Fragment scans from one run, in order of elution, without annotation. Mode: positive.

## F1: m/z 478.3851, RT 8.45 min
(88.1136 1000); (427.8292 159)

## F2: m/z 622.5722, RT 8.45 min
(252.2645 38); (264.2660 392); (266.2838 67); (282.2779 52); (339.2890 1000); (586.5854 68); (604.5964 836); (605.5388 25)

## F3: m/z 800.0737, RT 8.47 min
(93.0731 66); (184.0726 1000); (264.2735 166); (383.3167 135); (390.2747 153); (395.3542 103); (407.3385 139); (408.3510 226); (410.3750 70); (575.4977 372); (602.5931 486); (619.6147 107); (619.6438 86); (620.5984 172); (658.6022 177); (659.5938 395); (659.6201 133); (685.5953 90); (781.6829 674); (782.6415 96); (782.6681 234)

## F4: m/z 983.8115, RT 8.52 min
(280.2646 61); (282.2777 455); (308.2940 334); (561.5197 169); (587.5379 216); (589.5439 50); (700.5227 67); (966.7750 1000); (983.8056 166)

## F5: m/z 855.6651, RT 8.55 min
(184.0727 165); (504.3431 28); (661.6038 28); (683.5892 72); (713.6364 59); (714.6426 722); (807.5863 130); (844.6736 1000); (845.6776 170); (855.6617 991)

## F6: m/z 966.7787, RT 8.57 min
(280.2638 298); (282.2783 256); (308.2888 241); (308.3035 78); (310.3094 55); (504.3457 62); (561.5244 293); (587.5333 156); (589.5553 58); (700.5103 76); (702.5544 36); (726.5397 56); (738.6493 28); (783.6110 48); (844.6768 30); (868.6779 34); (870.6672 34); (870.7027 51); (884.6319 61); (884.6496 31); (906.5882 31); (966.7797 1000)

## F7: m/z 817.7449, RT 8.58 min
(125.0001 26); (184.0739 1000); (185.0768 100); (186.0782 28); (675.6213 23); (676.6298 352); (799.7002 28); (815.0976 35)

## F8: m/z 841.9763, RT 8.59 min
(184.0734 1000); (264.2679 39); (265.2729 28); (643.6576 59); (660.6616 42); (661.6657 282); (678.6711 46); (679.6757 251); (815.6928 28); (816.7049 30); (823.7116 529); (837.6790 61); (838.6805 61); (839.0213 24)

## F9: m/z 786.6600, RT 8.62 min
(184.0731 81); (294.3149 29); (307.2983 39); (321.3140 22); (367.3208 31); (392.2910 484); (395.3511 1000); (397.3666 23); (423.3844 26); (518.3590 67); (645.6140 352); (768.6218 46)

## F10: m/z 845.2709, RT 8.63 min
(125.0003 51); (184.0732 1000); (185.0760 135); (841.9794 24); (842.9785 68)

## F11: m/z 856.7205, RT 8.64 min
(184.0730 571); (264.2681 132); (646.6471 57); (658.6440 342); (660.6592 38); (676.6564 379); (684.5919 28); (694.6664 38); (715.6504 61); (807.5822 28); (808.5829 39); (838.7064 1000); (844.6723 158); (845.6743 286); (846.6815 157); (853.9438 28)

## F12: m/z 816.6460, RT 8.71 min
(184.0732 214); (185.0759 19); (675.6249 839); (816.6534 1000)

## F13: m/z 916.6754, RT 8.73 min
(184.0726 9); (711.6185 6); (733.6063 100); (821.4650 6); (857.5972 114); (858.6906 86); (916.6715 1000)

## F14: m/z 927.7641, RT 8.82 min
(59.0628 23); (184.0726 116); (537.3920 36); (844.6752 1000); (867.6296 38); (867.6733 33); (868.6591 29); (869.6805 208); (869.7520 22); (870.6997 66); (927.7586 917)

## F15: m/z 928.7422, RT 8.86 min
(184.0732 81); (825.5640 48); (868.6054 248); (870.6902 1000); (928.7445 207)

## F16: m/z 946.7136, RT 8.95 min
(184.0731 115); (845.6761 34); (858.6850 57); (859.6931 438); (946.7194 1000)

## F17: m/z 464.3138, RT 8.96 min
(147.0694 17); (292.3022 394); (310.3157 173); (343.0160 46); (390.2857 77); (431.0938 59); (446.2987 88); (446.3110 41); (446.3283 23); (447.1203 38); (464.3107 1000)

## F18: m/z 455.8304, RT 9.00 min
(163.0168 24); (321.2099 1000); (339.2222 60); (407.3169 208); (455.8319 333)

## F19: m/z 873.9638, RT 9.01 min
(86.0983 36); (125.0004 95); (184.0732 1000); (184.9620 33); (185.0758 321); (608.4630 26); (609.4663 50); (690.6437 25); (870.9237 182)

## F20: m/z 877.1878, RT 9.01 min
(125.0012 56); (184.0734 883); (185.0777 318); (186.0777 296); (187.0803 81); (691.6404 51); (691.6746 57); (712.6193 52); (835.6221 81); (836.6300 80); (841.7118 139); (842.7199 102); (858.6931 387); (859.6649 97); (859.7023 283); (872.7062 337); (872.7357 61); (873.7122 1000); (874.6750 43); (874.7280 97); (877.1892 279)

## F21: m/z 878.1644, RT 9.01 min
(184.0730 225); (185.0752 145); (186.0742 70); (504.3449 112); (590.4285 104); (603.5189 47); (695.6719 75); (707.9930 51); (819.6448 68); (836.6285 41); (837.6290 41); (842.7081 111); (842.7449 76); (859.6992 179); (860.6722 119); (861.7229 56); (872.7103 42); (873.6921 92); (873.7247 127); (874.7088 85); (875.7296 56); (878.1708 1000)

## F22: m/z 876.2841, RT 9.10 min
(125.0009 37); (184.0729 1000); (185.0762 334); (186.0776 239); (187.0799 35); (690.6445 53); (691.6508 56); (841.7202 44); (872.7046 257); (873.7086 219); (874.7097 37)

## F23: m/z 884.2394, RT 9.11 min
(184.0727 254); (504.3427 33); (689.6392 26); (690.6458 20); (711.6210 88); (712.6260 69); (835.6140 123); (836.6164 115); (872.7051 1000); (873.7083 986); (874.7119 132)

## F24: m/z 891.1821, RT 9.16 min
(504.3411 86); (573.4850 464); (574.4879 45); (575.5013 444); (576.5045 42); (577.5165 56); (590.4547 116); (591.5013 32); (599.5013 209); (601.5161 465); (602.5179 52); (603.5275 46); (617.5057 32); (689.6386 33); (707.4943 41); (837.7274 49); (855.7377 1000); (856.7451 173); (872.7081 94); (873.7451 226); (874.7598 41); (891.1754 110)

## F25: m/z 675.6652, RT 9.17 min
(360.3514 260); (640.6252 1000); (658.6367 21); (675.6634 100)

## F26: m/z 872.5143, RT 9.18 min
(125.0000 86); (184.0727 1000); (184.9618 41); (608.4608 88); (689.6400 32); (869.9182 311)

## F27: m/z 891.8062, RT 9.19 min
(504.3434 155); (573.4837 141); (574.4871 270); (575.5015 130); (576.5021 263); (577.5155 36); (578.5205 63); (590.4531 144); (592.4993 33); (599.4997 69); (600.5036 165); (601.5154 107); (602.5170 277); (604.5353 51); (618.5137 32); (689.6422 71); (707.4937 60); (838.7313 56); (851.5810 35); (856.7426 1000); (872.7038 88); (874.7505 165)

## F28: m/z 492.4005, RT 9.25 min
(102.1292 1000); (181.1272 33); (251.0464 52); (307.1024 151); (325.2189 30); (336.1873 45); (363.1655 304); (419.2291 159); (475.1924 71); (475.3017 518); (492.4046 613)

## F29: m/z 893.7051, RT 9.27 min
(313.2703 10); (339.2903 14); (575.4977 79); (576.5005 171); (577.5162 65); (578.5172 113); (579.5193 11); (593.4886 10); (594.5079 24); (601.5091 37); (602.5156 74); (603.5268 36); (604.5329 74); (619.5338 16); (620.5270 45); (710.6071 17); (834.6205 12); (840.7407 9); (857.7456 10); (858.7524 250); (876.7655 149); (893.7111 1000)

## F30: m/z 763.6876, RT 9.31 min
(184.0724 98); (463.3776 213); (464.3779 293); (465.3908 562); (466.3962 778); (468.4090 118); (489.3918 442); (490.3938 689); (491.4113 223); (492.4111 390); (518.4243 188); (520.4445 103); (547.4695 107); (548.4715 295); (573.4857 100); (574.4882 304); (575.5001 288); (576.5037 1000); (601.5168 90); (602.5189 338); (630.5495 155); (746.6312 311)

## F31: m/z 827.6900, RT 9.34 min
(184.0721 183); (343.1880 27); (529.4402 29); (572.4685 19); (586.4681 18); (597.4938 18); (599.4940 18); (629.6080 34); (647.6107 55); (712.6257 34); (760.5761 161); (760.6295 20); (767.5049 76); (767.5479 40); (781.5995 41); (782.5311 28); (782.5712 89); (809.6581 83); (809.6971 41); (810.6445 34); (810.6840 36); (827.6898 1000)

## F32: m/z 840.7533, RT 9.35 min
(184.0723 42); (542.4257 33); (543.4389 94); (545.4513 86); (547.4592 26); (549.4865 888); (551.5022 1000); (553.5078 27); (566.4857 55); (567.4924 87); (569.4534 65); (571.4713 41); (573.4813 58); (574.4841 46); (575.4957 57); (597.4881 53); (599.5018 42); (601.5188 30); (655.5627 26); (805.7245 130); (823.6768 147); (823.7309 162)

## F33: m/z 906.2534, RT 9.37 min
(221.0829 31); (281.0520 34); (341.0174 66); (355.0710 101); (415.0330 34); (429.0884 160); (575.5031 39); (577.5145 37); (589.5070 28); (603.5335 31); (607.4743 35); (607.4948 33); (632.5078 23); (633.5141 37); (635.5135 25); (717.6780 21); (847.6204 28); (870.7388 58); (871.7695 50); (889.6823 29); (894.6814 23); (906.2552 1000)

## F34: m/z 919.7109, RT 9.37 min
(339.2894 21); (601.5135 396); (602.5204 762); (603.5327 166); (604.5369 340); (605.5446 22); (618.5154 40); (619.5209 54); (620.5249 68); (866.7592 73); (884.7766 1000); (902.7856 247)

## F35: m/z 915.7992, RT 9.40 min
(279.2304 22); (578.5270 45); (599.5010 75); (600.5052 173); (601.5151 205); (602.5170 521); (603.5331 68); (604.5353 131); (614.4880 26); (615.4934 503); (616.4994 1000); (617.5139 301); (618.5125 624); (620.5351 23); (880.7426 159); (897.7482 22); (898.7509 798)

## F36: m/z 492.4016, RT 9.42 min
(60.0843 37); (102.1299 1000); (251.0398 73); (307.1016 49); (320.3331 21); (321.2149 44); (363.1755 102); (391.2751 29); (419.2332 89); (439.1551 24); (475.2961 184); (492.3976 520)

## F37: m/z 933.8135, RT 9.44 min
(59.0633 17); (184.0740 20); (601.5126 23); (602.5206 36); (603.5339 15); (604.5266 18); (604.5465 15); (633.5056 21); (633.5360 10); (634.5095 57); (636.5168 26); (846.6738 24); (874.7080 42); (875.7141 364); (894.6835 25); (895.6951 18); (896.6998 14); (898.7897 39); (911.6756 11); (916.7917 24); (930.8135 11); (933.8123 1000)

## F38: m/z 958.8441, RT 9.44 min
(59.0624 77); (88.1138 299); (184.0738 152); (185.0760 42); (504.3246 50); (504.3463 71); (590.4473 97); (601.5023 101); (659.4980 49); (870.6949 47); (871.6918 650); (875.7184 64); (898.6512 86); (899.7310 95); (900.7275 1000); (923.7523 48); (941.7899 49); (955.7526 69); (955.7888 49)

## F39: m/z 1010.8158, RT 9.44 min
(264.2691 62); (313.2751 46); (549.4770 27); (574.5571 126); (576.5628 24); (592.5671 177); (602.5832 56); (604.6052 22); (620.5931 50); (710.5865 40); (711.5967 100); (848.7930 22); (992.8447 1000); (993.8502 52)

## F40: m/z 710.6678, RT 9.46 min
(264.2666 161); (325.2726 29); (339.2888 273); (411.3819 413); (425.4005 44); (439.4150 30); (530.5262 61); (548.5409 46); (675.6236 1000); (693.6179 27); (693.6513 26)

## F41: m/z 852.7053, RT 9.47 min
(337.2652 20); (519.4290 35); (551.4826 21); (551.5070 40); (555.4248 48); (557.4601 31); (559.4628 31); (567.4371 37); (573.4854 29); (579.4880 158); (587.5058 21); (595.4673 26); (597.4841 41); (599.4916 22); (601.5110 23); (689.6498 28); (711.6118 50); (793.5699 35); (809.6047 55); (810.5978 32); (835.6709 76); (852.7001 1000)

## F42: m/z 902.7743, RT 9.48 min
(184.0722 127); (575.4958 52); (589.4779 21); (589.5144 60); (601.5176 74); (602.5148 30); (603.5114 309); (604.5359 31); (605.5117 112); (615.4955 52); (617.5075 78); (629.5070 61); (631.5351 24); (717.6663 43); (844.6700 1000); (885.7498 105); (894.6763 51); (894.7083 24); (895.6844 44); (896.6961 36)

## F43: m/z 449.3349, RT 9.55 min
(59.0638 549); (84.0849 16); (287.2281 77); (449.3342 1000)

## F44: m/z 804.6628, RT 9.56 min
(151.1111 23); (184.0732 26); (413.2674 59); (414.2699 43); (505.3832 56); (505.4139 31); (506.4240 20); (507.4362 72); (519.4425 22); (531.4043 89); (533.4512 113); (547.4662 41); (549.4790 46); (575.4913 34); (577.5179 306); (601.5147 26); (602.5294 21); (689.6417 1000); (769.6273 23); (787.6285 35); (787.6653 67)

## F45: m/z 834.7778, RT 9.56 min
(88.1134 157); (547.4722 26); (549.4811 113); (561.4495 31); (575.5009 1000); (577.5157 151); (603.5312 353); (817.6828 79)

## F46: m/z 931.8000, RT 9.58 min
(184.0729 85); (844.6749 240); (872.7059 68); (873.7092 1000); (931.7947 700)

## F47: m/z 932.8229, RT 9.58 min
(59.0638 26); (184.0727 95); (185.0750 28); (601.5173 41); (603.5292 324); (615.5298 147); (617.5408 40); (631.4906 66); (633.5054 260); (845.6785 223); (872.6317 33); (873.7052 134); (874.7114 1000); (879.7901 26); (897.7804 405); (915.7850 21)

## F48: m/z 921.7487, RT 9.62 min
(575.4987 9); (576.5030 22); (577.5175 5); (592.5369 5); (601.5143 12); (602.5172 17); (603.5307 103); (604.5347 196); (605.5461 13); (606.5486 14); (621.5457 8); (622.5247 13); (630.5466 7); (639.4892 8); (738.6392 8); (776.6589 5); (862.6455 18); (886.7867 102); (904.8032 47); (921.7442 1000)

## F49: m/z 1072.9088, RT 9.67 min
(264.2682 52); (427.3015 28); (610.5862 37); (612.6049 26); (628.5987 151); (630.6170 52); (646.6094 33); (1054.8960 777); (1072.9022 1000)

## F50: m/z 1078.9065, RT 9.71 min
(264.2716 26); (394.4027 15); (427.3075 50); (612.5994 14); (616.5989 44); (618.6096 16); (632.6240 11); (634.6125 83); (636.6131 14); (650.6322 13); (651.6311 14); (652.6205 104); (1043.9014 23); (1060.9026 532); (1078.9143 1000)

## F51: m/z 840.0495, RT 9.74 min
(88.1132 717); (89.1196 249); (184.0747 343); (507.4373 272); (533.4614 152); (547.4811 385); (559.4535 234); (561.4778 156); (566.5090 157); (567.4248 105); (573.4910 421); (578.5264 264); (579.5243 634); (580.5225 287); (580.5424 185); (587.5370 106); (656.5734 281); (762.4911 1000); (821.7953 126); (822.7025 283); (822.7465 126); (822.7950 126)

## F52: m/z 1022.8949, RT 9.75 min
(264.2683 97); (576.5704 42); (578.5856 26); (586.5898 56); (596.5957 47); (604.5976 149); (622.6121 52); (624.6240 31); (632.6267 24); (1004.8785 1000); (1022.8865 645)

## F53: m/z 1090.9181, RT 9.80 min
(628.6014 105); (630.6167 56); (646.6078 93); (648.6288 33); (1072.9064 1000); (1090.9115 558)

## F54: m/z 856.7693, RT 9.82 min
(184.0736 55); (203.1787 21); (221.1903 37); (261.2202 29); (263.2370 38); (337.2721 70); (339.2875 72); (547.4709 29); (557.4543 246); (559.4699 1000); (561.4858 385); (571.4690 260); (573.4848 288); (575.5002 32); (585.4855 524); (587.4999 53); (597.4840 131); (599.5009 403); (601.5164 608); (821.6997 65); (839.7080 557); (853.9937 35)

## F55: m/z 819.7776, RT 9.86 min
(237.2208 53); (263.2360 53); (264.2401 30); (311.2570 33); (519.4380 231); (520.4415 352); (521.4527 490); (522.4553 631); (545.4540 134); (546.4573 254); (547.4675 804); (548.4705 1000); (550.4921 49); (573.4838 464); (574.4865 702); (575.4988 202); (576.5021 398); (601.5149 86); (602.5190 237); (784.6851 58); (802.6944 353); (817.1075 56)

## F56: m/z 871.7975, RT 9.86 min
(184.0734 52); (263.2371 35); (337.2730 20); (571.4705 73); (572.4728 140); (573.4853 642); (574.4886 1000); (575.5001 97); (576.5043 178); (597.4830 38); (598.4879 77); (599.5020 426); (600.5048 794); (601.5164 27); (602.5192 57); (836.7182 77); (854.7275 642); (868.9686 36)

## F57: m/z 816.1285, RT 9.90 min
(124.9991 45); (184.0726 1000); (185.0770 71); (186.0714 21); (516.5173 23); (551.5271 26); (653.6699 34); (728.5561 65); (728.5757 30); (798.6625 25); (813.1187 44)

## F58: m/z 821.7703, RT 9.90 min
(520.4407 29); (521.4536 177); (522.4564 306); (523.4624 216); (524.4690 216); (525.4755 47); (526.4806 34); (546.4597 71); (547.4669 408); (548.4725 720); (549.4816 634); (550.4872 1000); (551.4930 31); (552.4951 36); (574.4886 90); (575.4933 292); (576.5012 485); (577.5083 96); (578.5136 123); (603.5270 26); (604.5280 48); (804.7035 144)

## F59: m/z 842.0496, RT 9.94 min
(88.1139 88); (184.0731 1000); (519.4626 23); (521.4300 23); (521.4574 93); (523.4673 46); (523.4866 46); (545.4509 368); (547.4664 178); (547.4929 143); (549.4671 214); (573.4824 97); (573.4933 255); (575.5020 97); (575.5176 49); (577.5370 73); (601.5140 25); (768.7025 56); (818.6763 87)

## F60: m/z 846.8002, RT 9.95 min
(545.4556 37); (546.4579 104); (547.4681 542); (548.4728 470); (549.4789 672); (550.4884 244); (551.4919 251); (571.4695 66); (572.4736 242); (573.4818 628); (574.4883 567); (575.4951 1000); (576.5038 86); (577.5084 106); (599.5011 50); (600.5046 203); (601.5089 364); (602.5182 43); (603.5242 75); (811.7057 92); (829.7160 503); (844.0425 43)

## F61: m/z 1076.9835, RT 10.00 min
(264.2682 93); (612.6062 50); (614.6203 45); (630.6151 120); (631.6186 61); (632.6285 155); (648.6257 22); (649.6298 22); (650.6387 84); (652.6547 22); (1058.9242 1000)

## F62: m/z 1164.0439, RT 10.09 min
(88.1124 14); (264.2663 22); (427.3031 17); (614.6206 18); (632.6281 106); (650.6394 29); (1058.9225 684); (1076.9274 304); (1098.9139 41); (1164.0391 1000)

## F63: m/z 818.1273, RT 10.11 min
(124.9989 79); (184.0710 1000); (185.0749 234); (186.0815 160); (339.2936 144); (547.4668 110); (633.5599 276); (633.5927 79); (730.5649 85); (760.5696 216); (760.6027 130)

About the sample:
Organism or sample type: Mus musculus
Material: sciatic nerve
Genotype: db/m
Enos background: +/+
Health: control
Title: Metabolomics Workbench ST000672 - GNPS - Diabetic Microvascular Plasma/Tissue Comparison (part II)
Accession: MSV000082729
